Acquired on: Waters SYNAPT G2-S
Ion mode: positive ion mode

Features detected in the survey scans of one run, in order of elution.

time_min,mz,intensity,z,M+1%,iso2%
15.66,911.711,6.0e3,-,-,-
15.66,214.253,3.9e3,-,-,-
15.66,109.101,3.7e3,-,-,-
15.71,877.654,1.1e4,-,-,-
15.71,585.560,9.0e3,-,-,-
15.71,861.681,8.0e3,-,-,-
15.71,887.710,6.3e3,-,-,-
15.71,593.512,5.7e3,-,-,-
15.71,921.745,5.0e3,-,-,-
15.76,899.710,1.3e4,1,66,-
15.76,545.456,1.2e4,1,43,-
15.76,505.425,9.5e3,-,-,-
15.76,367.333,8.4e3,-,-,-
15.76,810.721,8.0e3,-,-,-
15.76,815.668,8.0e3,-,-,-
15.76,897.743,5.8e3,-,-,-
15.76,537.452,4.5e3,-,-,-
15.81,831.646,1.2e4,1,55,-
15.81,430.090,1.0e4,-,-,-
15.81,703.620,9.0e3,-,-,-
15.81,425.398,7.6e3,-,-,-
15.81,929.669,4.1e3,-,-,-
15.86,341.018,9.7e3,-,-,-
15.86,1079.866,9.5e3,-,-,-
15.86,409.382,5.9e3,-,-,-
15.86,703.545,4.2e3,-,-,-
15.91,845.665,7.5e3,1,58,101
15.91,824.739,6.8e3,-,-,-
15.91,873.699,6.3e3,-,-,-
15.99,703.660,9.1e3,-,-,-
15.99,993.765,7.8e3,1,63,-
15.99,439.413,6.7e3,-,-,-
16.04,928.665,1.2e4,-,-,-
16.04,905.687,1.0e4,1,57,-
16.04,357.067,8.0e3,-,-,-
16.04,885.755,7.3e3,-,-,-
16.09,479.445,8.5e3,-,-,-
16.09,838.750,4.9e3,-,-,-
16.09,571.470,3.9e3,-,-,-
16.14,587.574,1.1e4,1,44,-
16.14,1107.898,8.1e3,-,-,-
16.14,613.590,7.7e3,-,-,-
16.14,297.242,6.5e3,-,-,-
16.14,467.445,6.5e3,-,-,-
16.19,899.772,1.1e4,-,-,-
16.19,717.674,8.2e3,-,-,-
16.19,559.472,7.8e3,-,-,-
16.19,453.430,6.8e3,-,-,-
16.24,575.574,1.2e4,-,-,-
16.24,889.719,4.8e3,-,-,-
16.29,705.674,1.0e4,-,-,-
16.29,121.101,5.2e3,-,-,-
16.34,237.222,1.1e4,-,-,-
16.34,219.211,1.0e4,-,-,-
16.34,337.274,8.8e3,-,-,-
16.40,993.869,1.2e4,1,62,-
16.40,481.461,7.7e3,-,-,-
16.40,223.064,7.4e3,-,-,-
16.47,587.503,1.2e4,1,39,-
16.47,325.273,1.2e4,-,-,-
16.47,493.461,9.3e3,-,-,-
16.47,495.265,8.1e3,-,-,-
16.47,507.477,7.8e3,-,-,-
16.47,154.134,3.8e3,-,-,-
16.52,495.477,1.2e4,-,-,-
16.52,863.779,1.2e4,-,-,-
16.57,709.597,1.2e4,-,-,-
16.57,263.237,8.7e3,-,-,-
16.57,245.226,6.3e3,-,-,-
16.57,913.800,6.3e3,-,-,-
16.68,188.054,5.3e3,-,-,-
16.68,565.565,4.7e3,-,-,-
16.73,509.491,6.8e3,-,-,-
16.73,135.117,5.3e3,-,-,-
16.73,95.086,4.4e3,-,-,-
16.78,615.534,7.8e3,-,-,-
16.78,521.492,6.9e3,-,-,-
16.78,214.090,4.4e3,-,-,-
16.83,247.242,9.6e3,-,-,-
16.83,552.331,5.0e3,-,-,-
16.96,954.851,1.1e4,-,-,-
17.01,149.132,5.4e3,-,-,-
17.01,273.257,4.5e3,-,-,-
17.06,523.506,9.1e3,-,-,-
17.11,549.523,9.1e3,-,-,-
17.16,657.581,7.5e3,-,-,-
17.21,533.529,5.0e3,-,-,-
17.26,411.395,1.3e4,-,-,-
17.26,645.581,9.8e3,-,-,-
17.31,853.671,5.7e3,-,-,-
17.49,673.612,9.8e3,-,-,-
17.54,977.849,1.1e4,-,-,-
17.64,1012.926,1.2e4,-,-,-
17.64,605.585,1.1e4,-,-,-
17.69,701.644,1.1e4,-,-,-
17.69,453.430,1.0e4,-,-,-
17.74,298.347,5.5e3,-,-,-
17.92,371.055,8.7e3,-,-,-
17.92,653.571,7.5e3,-,-,-
18.22,798.742,9.2e3,-,-,-
18.40,411.395,6.5e3,-,-,-
18.40,298.347,5.9e3,-,-,-
18.45,591.569,9.0e3,-,-,-
18.50,761.736,1.2e4,-,-,-
18.50,787.751,1.1e4,-,-,-
18.56,789.768,1.2e4,-,-,-
18.56,1039.956,9.9e3,-,-,-
18.56,427.304,5.7e3,-,-,-
18.61,209.201,1.3e4,-,-,-
18.61,911.799,5.2e3,-,-,-
18.61,441.322,5.2e3,-,-,-
18.66,803.783,1.2e4,-,-,-
18.66,1053.971,1.0e4,-,-,-
18.66,788.680,5.5e3,-,-,-
18.66,877.725,5.4e3,-,-,-
18.76,283.282,6.2e3,-,-,-
18.76,708.489,5.6e3,-,-,-
18.76,905.683,4.7e3,-,-,-
18.81,488.357,7.5e3,-,-,-
18.81,579.426,5.8e3,-,-,-
18.81,106.037,4.9e3,-,-,-
18.81,929.789,4.7e3,-,-,-
18.89,196.039,9.7e3,-,-,-
18.89,71.086,6.1e3,-,-,-
18.89,853.670,6.1e3,-,-,-
18.89,366.373,5.4e3,-,-,-
18.89,886.732,5.2e3,-,-,-
18.89,322.317,4.8e3,-,-,-
18.89,754.689,4.7e3,-,-,-
18.94,287.237,8.1e3,-,-,-
18.94,837.693,5.7e3,-,-,-
18.94,593.943,5.1e3,-,-,-
18.94,503.326,5.1e3,-,-,-
18.94,444.333,4.8e3,-,-,-
18.94,706.501,4.7e3,-,-,-
18.94,666.603,4.7e3,-,-,-
18.94,409.381,4.6e3,-,-,-
18.99,304.300,8.2e3,-,-,-
18.99,358.367,5.9e3,-,-,-
18.99,798.665,5.6e3,-,-,-
18.99,860.715,5.4e3,-,-,-
18.99,804.654,4.3e3,-,-,-
18.99,621.440,4.3e3,-,-,-
19.04,303.304,6.3e3,-,-,-
19.04,305.247,6.0e3,-,-,-
19.04,336.326,5.9e3,-,-,-
19.04,758.221,5.1e3,-,-,-
19.04,847.701,4.8e3,-,-,-
19.04,254.248,4.5e3,-,-,-
19.09,643.526,8.5e3,-,-,-
19.09,223.064,8.4e3,-,-,-
19.09,371.101,6.2e3,-,-,-
19.09,660.486,5.4e3,-,-,-
19.09,786.665,5.4e3,-,-,-
19.09,617.511,5.1e3,-,-,-
19.14,576.410,1.1e4,1,46,-
19.14,532.383,1.0e4,-,-,-
19.14,620.435,9.9e3,-,-,-
19.14,503.106,8.9e3,-,-,-
19.14,445.120,8.7e3,-,-,-
19.14,312.362,8.1e3,-,-,-
19.14,341.017,6.6e3,-,-,-
19.14,221.085,5.7e3,-,-,-
19.14,104.107,4.6e3,-,-,-
19.14,563.466,4.3e3,-,-,-
19.14,903.746,4.2e3,-,-,-
19.19,667.979,6.8e3,-,-,-
19.19,645.966,6.0e3,-,-,-
19.19,388.394,5.5e3,-,-,-
19.24,789.630,7.1e3,-,-,-
19.24,787.618,7.0e3,-,-,-
19.24,839.653,6.8e3,1,64,-
19.24,828.657,6.6e3,-,-,-
19.24,469.330,5.9e3,-,-,-
19.24,881.701,5.8e3,-,-,-
19.24,393.298,5.7e3,-,-,-
19.24,682.496,5.6e3,-,-,-
19.24,814.640,5.5e3,-,-,-
19.24,927.775,5.5e3,-,-,-
19.24,893.699,4.9e3,-,-,-
19.24,922.733,4.7e3,-,-,-
19.24,638.469,4.7e3,-,-,-
19.24,887.737,4.6e3,-,-,-
19.24,919.714,4.4e3,-,-,-
19.24,941.792,3.9e3,-,-,-
19.29,770.048,8.0e3,-,-,-
19.29,733.521,7.8e3,2,75,-
19.29,868.686,7.5e3,-,-,-
19.29,791.558,6.9e3,2,86,-
19.29,712.006,6.8e3,-,-,-
19.29,755.530,6.5e3,2,78,-
19.29,689.992,6.3e3,-,-,-
19.29,900.747,5.9e3,-,-,-
19.29,726.522,5.9e3,-,-,-
19.29,748.536,5.2e3,-,-,-
19.29,393.208,5.2e3,-,-,-
19.29,645.399,4.9e3,-,-,-
19.37,489.313,6.7e3,-,-,-
19.37,471.287,5.7e3,-,-,-
19.37,701.409,5.3e3,-,-,-
